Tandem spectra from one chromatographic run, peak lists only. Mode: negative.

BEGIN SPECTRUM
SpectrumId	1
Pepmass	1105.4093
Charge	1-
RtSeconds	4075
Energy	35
# m/z	intensità
711.6002	2
712.4904	7
713.2745	44
725.4094	9
727.4189	3
767.5050	7
861.5073	15
873.5720	3
891.4098	10
905.2574	5
908.0481	5
909.3719	55
911.3235	4
923.5461	4
929.3350	4
945.2333	4
951.2238	2
963.2708	26
1009.5022	4
1039.3805	4
1057.3676	93
1069.3655	17
1086.3137	3
1087.3927	100
END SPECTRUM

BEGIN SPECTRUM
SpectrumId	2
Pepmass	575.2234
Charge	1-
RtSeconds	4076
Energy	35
# m/z	intensità
357.2311	2
369.3438	2
385.3376	2
395.2628	4
401.2911	22
413.2554	14
439.2023	9
453.2493	6
457.2194	100
469.1014	3
471.3300	2
503.3714	4
513.3229	10
531.3040	18
557.1964	20
END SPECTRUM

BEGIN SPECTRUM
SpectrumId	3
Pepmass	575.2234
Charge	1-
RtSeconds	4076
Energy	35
# m/z	intensità
363.2940	2
386.3997	2
396.3339	3
400.1353	2
401.2339	10
402.3216	28
413.1764	5
414.3069	10
425.0270	2
439.1732	4
440.2521	11
453.4664	3
454.3751	3
457.2341	50
458.2048	100
472.2745	2
513.2842	3
514.3399	8
531.4832	8
532.2751	16
557.3726	4
558.0871	25
END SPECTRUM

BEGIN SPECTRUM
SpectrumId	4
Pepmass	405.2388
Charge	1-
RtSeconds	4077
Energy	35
# m/z	intensità
341.2473	8
343.4059	3
359.3067	100
361.1543	5
387.2350	3
END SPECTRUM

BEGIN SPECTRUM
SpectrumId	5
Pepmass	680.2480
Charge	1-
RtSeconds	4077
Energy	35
# m/z	intensità
272.1317	3
288.1587	3
306.1641	15
308.1589	3
334.1290	7
352.1001	7
368.0857	4
370.1839	5
386.2036	79
404.1818	98
422.2106	100
564.0896	4
633.5276	2
636.2946	2
644.3868	10
662.1945	31
END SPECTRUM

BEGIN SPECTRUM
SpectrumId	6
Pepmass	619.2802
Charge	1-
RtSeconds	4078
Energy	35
# m/z	intensità
213.0167	6
214.0714	4
228.0177	6
238.0416	3
249.0366	8
283.1291	26
288.9545	3
307.1522	9
309.1074	3
311.1146	6
325.0744	30
340.8771	4
359.2446	100
377.2148	43
379.9556	4
396.8182	10
438.3900	3
453.0967	6
454.5385	5
505.1956	3
507.0158	3
515.3079	4
518.4616	6
523.6573	11
541.3334	8
545.5422	14
556.7729	6
559.2785	6
560.3609	7
563.1279	3
572.9543	4
575.2739	49
585.1934	21
591.0253	6
601.4779	14
602.2654	3
END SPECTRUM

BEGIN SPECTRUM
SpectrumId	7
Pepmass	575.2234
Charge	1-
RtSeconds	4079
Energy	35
# m/z	intensità
339.1456	2
401.3269	25
413.3664	11
439.2875	8
441.1675	2
453.4234	6
457.2653	100
503.3200	5
513.3690	11
531.3312	14
557.1846	20
END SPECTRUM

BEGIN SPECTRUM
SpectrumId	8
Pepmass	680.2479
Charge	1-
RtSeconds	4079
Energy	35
# m/z	intensità
254.1469	3
272.2077	3
288.2279	4
290.2415	3
306.1273	9
334.1525	8
352.1865	14
368.0886	6
370.2303	4
386.1194	76
404.1474	90
422.1569	100
564.2398	5
644.2726	13
662.1303	33
END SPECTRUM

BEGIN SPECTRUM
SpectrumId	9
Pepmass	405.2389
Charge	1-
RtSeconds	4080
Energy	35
# m/z	intensità
341.2688	16
343.4015	3
359.2301	100
387.2357	5
END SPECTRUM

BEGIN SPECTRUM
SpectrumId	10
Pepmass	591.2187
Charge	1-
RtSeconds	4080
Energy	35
# m/z	intensità
259.0472	3
272.1318	8
285.2317	4
302.9742	3
312.2083	3
328.2686	5
350.8428	3
359.4065	6
371.3379	7
373.2672	9
379.1274	9
384.7285	3
385.3661	14
393.2913	7
397.3165	48
401.1259	3
411.3198	37
416.9012	13
429.2069	35
441.2980	100
445.4155	3
455.2978	12
467.5061	3
473.2326	43
489.1335	3
493.5018	6
499.4424	5
503.2939	10
511.0995	5
529.3475	8
534.2275	6
541.1646	8
545.4175	13
547.3701	38
555.1234	3
573.3332	13
END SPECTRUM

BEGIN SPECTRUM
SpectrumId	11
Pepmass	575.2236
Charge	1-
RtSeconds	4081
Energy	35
# m/z	intensità
369.3091	4
401.2354	26
413.3425	22
439.2394	13
453.3523	7
457.3074	100
469.4037	4
503.5214	5
513.2440	8
515.4520	3
531.3708	16
557.1021	15
END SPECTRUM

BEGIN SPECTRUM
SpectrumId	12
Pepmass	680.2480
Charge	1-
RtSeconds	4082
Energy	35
# m/z	intensità
254.0261	3
288.0441	5
306.1572	12
308.1602	3
334.1273	5
352.1703	9
368.1901	3
370.1722	3
386.2343	75
388.2516	3
404.2045	98
422.2047	100
550.8983	2
564.4966	5
587.5894	3
636.2131	2
644.4413	8
662.2446	24
END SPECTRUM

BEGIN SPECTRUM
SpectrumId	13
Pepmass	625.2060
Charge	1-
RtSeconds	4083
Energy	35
# m/z	intensità
229.0327	2
297.2764	2
326.1533	4
341.1614	97
352.2000	3
353.2111	6
367.1438	100
385.0777	4
446.3265	4
461.1967	89
505.1469	54
END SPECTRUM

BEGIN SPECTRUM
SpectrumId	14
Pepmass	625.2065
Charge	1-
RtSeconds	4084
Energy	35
# m/z	intensità
229.0750	2
326.0809	6
341.1368	100
352.0847	2
353.3008	6
367.2117	100
446.3021	3
461.3008	80
505.1513	57
610.0529	3
END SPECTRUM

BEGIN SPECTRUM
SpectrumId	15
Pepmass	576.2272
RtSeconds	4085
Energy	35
# m/z	intensità
292.1616	2
333.3458	2
369.7419	3
401.2227	6
402.2573	19
413.2759	5
414.3411	9
432.3693	3
436.3343	3
440.1405	4
453.3769	2
454.4666	3
457.4592	24
458.2214	100
498.2227	4
513.5135	3
514.3550	14
529.5566	2
531.7853	13
532.5705	5
544.1295	3
558.0986	20
END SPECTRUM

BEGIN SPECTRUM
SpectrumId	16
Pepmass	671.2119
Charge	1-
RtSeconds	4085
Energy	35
# m/z	intensità
254.0587	61
282.7711	37
288.3049	46
307.0318	18
316.2954	25
317.3752	39
323.1954	24
324.3690	36
329.0634	16
353.1214	17
357.3300	24
384.0070	27
390.1925	25
459.2269	16
463.1323	41
473.2147	18
475.0662	26
478.2478	75
487.4807	18
503.4362	51
557.3886	19
575.4442	53
584.7141	20
586.3210	16
587.1301	33
608.9330	37
610.3984	47
611.4355	33
624.9389	91
626.9213	51
627.5422	30
639.4908	31
649.4700	37
652.6638	27
653.5602	100
656.3182	41
END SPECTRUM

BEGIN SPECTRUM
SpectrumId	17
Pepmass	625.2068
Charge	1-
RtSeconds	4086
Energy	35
# m/z	intensità
229.0323	2
282.2475	2
326.2580	4
341.1440	100
352.2899	4
353.2416	5
367.1457	99
385.1198	3
446.2751	4
461.1888	83
505.1679	61
610.1988	2
END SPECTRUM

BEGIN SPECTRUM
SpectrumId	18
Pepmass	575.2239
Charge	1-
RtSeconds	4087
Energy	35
# m/z	intensità
235.2434	2
363.2923	3
385.1337	5
395.4457	3
401.3238	7
413.4109	5
427.4509	2
439.2026	13
453.2918	4
457.2895	100
483.5385	2
502.9677	4
503.5911	2
513.2571	7
531.4062	20
557.2332	22
END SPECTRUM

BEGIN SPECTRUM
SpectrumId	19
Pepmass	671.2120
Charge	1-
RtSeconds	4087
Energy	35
# m/z	intensità
295.1900	34
306.2260	11
325.0235	9
327.0086	14
340.9828	10
353.3445	43
415.1107	9
439.3254	15
444.9218	13
464.1425	34
480.3754	11
493.5794	44
507.8010	28
525.8959	21
527.5450	14
568.5524	15
570.3444	14
575.4929	67
577.4380	15
592.7740	29
617.6161	64
618.6114	23
621.2695	16
624.6818	23
625.3179	82
626.2989	14
627.5997	100
633.4982	25
639.2974	48
640.9673	23
645.2928	8
648.7063	18
653.0400	57
653.9460	60
655.8987	16
661.6035	43
END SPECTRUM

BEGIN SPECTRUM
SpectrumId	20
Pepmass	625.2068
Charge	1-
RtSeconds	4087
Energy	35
# m/z	intensità
229.0788	2
297.1207	3
326.1659	3
327.1415	2
341.1777	100
342.2027	17
353.1151	5
367.1483	88
368.1608	21
385.0285	4
445.4768	2
446.3162	4
447.3829	2
461.2170	83
462.2891	20
505.1899	59
506.2755	15
610.3358	2
END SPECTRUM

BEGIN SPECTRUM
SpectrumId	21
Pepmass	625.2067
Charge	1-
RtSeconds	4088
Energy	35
# m/z	intensità
229.0906	2
326.2308	4
341.2590	100
352.1675	2
353.1547	7
367.2220	100
385.1069	4
446.0930	3
461.2579	85
505.1785	51
610.2888	3
END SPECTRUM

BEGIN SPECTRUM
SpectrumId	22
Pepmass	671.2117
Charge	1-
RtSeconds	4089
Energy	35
# m/z	intensità
278.0996	14
297.2408	18
305.3698	34
306.2745	13
310.3245	26
311.3807	19
328.9100	34
339.7006	12
341.0781	52
375.2958	76
413.0616	17
449.4164	32
503.4889	41
513.0895	32
518.9774	9
541.1345	27
542.4083	40
549.6223	10
558.0727	9
559.2249	31
563.2095	19
575.5456	9
583.6143	27
586.2205	18
587.0391	40
589.4134	17
593.2400	27
626.0234	17
627.3096	74
628.2983	17
635.3553	17
640.7040	9
643.8472	18
648.4143	9
651.0818	32
653.4125	100
END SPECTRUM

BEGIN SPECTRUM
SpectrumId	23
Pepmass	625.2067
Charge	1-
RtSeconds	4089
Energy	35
# m/z	intensità
326.2062	4
341.1818	100
342.2767	18
353.2078	5
367.1569	91
368.1434	19
385.1028	4
446.2933	3
461.2074	84
462.1974	21
505.2154	58
506.2039	16
610.2210	2
END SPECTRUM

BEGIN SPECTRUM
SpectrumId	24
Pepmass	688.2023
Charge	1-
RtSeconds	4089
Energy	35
# m/z	intensità
625.2838	100
END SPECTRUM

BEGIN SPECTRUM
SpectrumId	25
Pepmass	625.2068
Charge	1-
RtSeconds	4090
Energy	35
# m/z	intensità
229.0717	3
297.1427	2
326.1160	4
341.1994	100
353.2189	5
367.1367	95
385.0384	5
446.3622	4
461.2144	83
505.2662	53
610.3286	2
END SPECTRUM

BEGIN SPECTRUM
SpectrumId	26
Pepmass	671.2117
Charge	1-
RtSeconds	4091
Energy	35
# m/z	intensità
228.7769	11
263.1496	9
272.0319	6
306.0511	6
307.2326	10
311.0089	36
341.1686	46
342.1667	46
369.0893	26
371.2253	9
405.4277	14
409.0836	18
410.3157	6
428.5058	24
456.3224	18
471.1752	25
485.4568	19
489.4775	14
523.0698	15
533.3358	22
551.7651	8
557.1332	16
559.3665	11
573.2509	8
575.5095	49
585.2283	13
586.8261	8
594.9573	25
627.3802	100
638.3431	5
652.9664	64
656.0073	79
END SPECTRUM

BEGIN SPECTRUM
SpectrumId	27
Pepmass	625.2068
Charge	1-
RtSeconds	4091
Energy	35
# m/z	intensità
229.0214	3
297.1961	2
341.1550	98
342.1763	19
352.1754	3
353.1899	7
367.1501	100
368.2212	22
385.1526	5
446.3503	3
461.2241	86
462.2355	23
505.1730	61
506.2584	18
END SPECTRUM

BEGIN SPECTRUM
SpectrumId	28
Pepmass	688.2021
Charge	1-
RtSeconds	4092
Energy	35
# m/z	intensità
625.2755	100
END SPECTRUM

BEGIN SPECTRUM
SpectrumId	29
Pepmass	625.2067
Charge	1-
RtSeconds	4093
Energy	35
# m/z	intensità
229.0788	4
282.2114	3
326.2360	3
341.1468	100
353.1132	5
367.1237	97
385.0570	5
446.2543	3
461.2108	83
505.1743	52
END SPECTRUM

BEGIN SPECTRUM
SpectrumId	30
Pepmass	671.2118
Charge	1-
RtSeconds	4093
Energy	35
# m/z	intensità
254.0752	28
292.8568	34
306.1446	19
307.1069	32
317.1258	5
355.0536	14
373.1272	36
419.3218	21
444.1863	13
462.3636	16
493.2739	48
497.0865	10
509.2307	9
532.8206	21
537.4225	23
553.3167	11
557.1770	5
563.2109	20
565.6873	10
575.1504	9
579.2271	8
586.9935	32
593.7690	30
602.1115	53
603.4734	19
611.1294	18
625.3577	100
627.4169	58
639.6353	20
652.8856	65
END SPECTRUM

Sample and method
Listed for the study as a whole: Petroselinum crispum, blank sample
Instrument: LTQ-FT (Thermo Fisher Scientific)
Sample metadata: cultivar: Paramount; organism: Petroselinum crispum; tissue: root; treatment: cultivation shelf grown
Project: LC-MS analysis of parsley
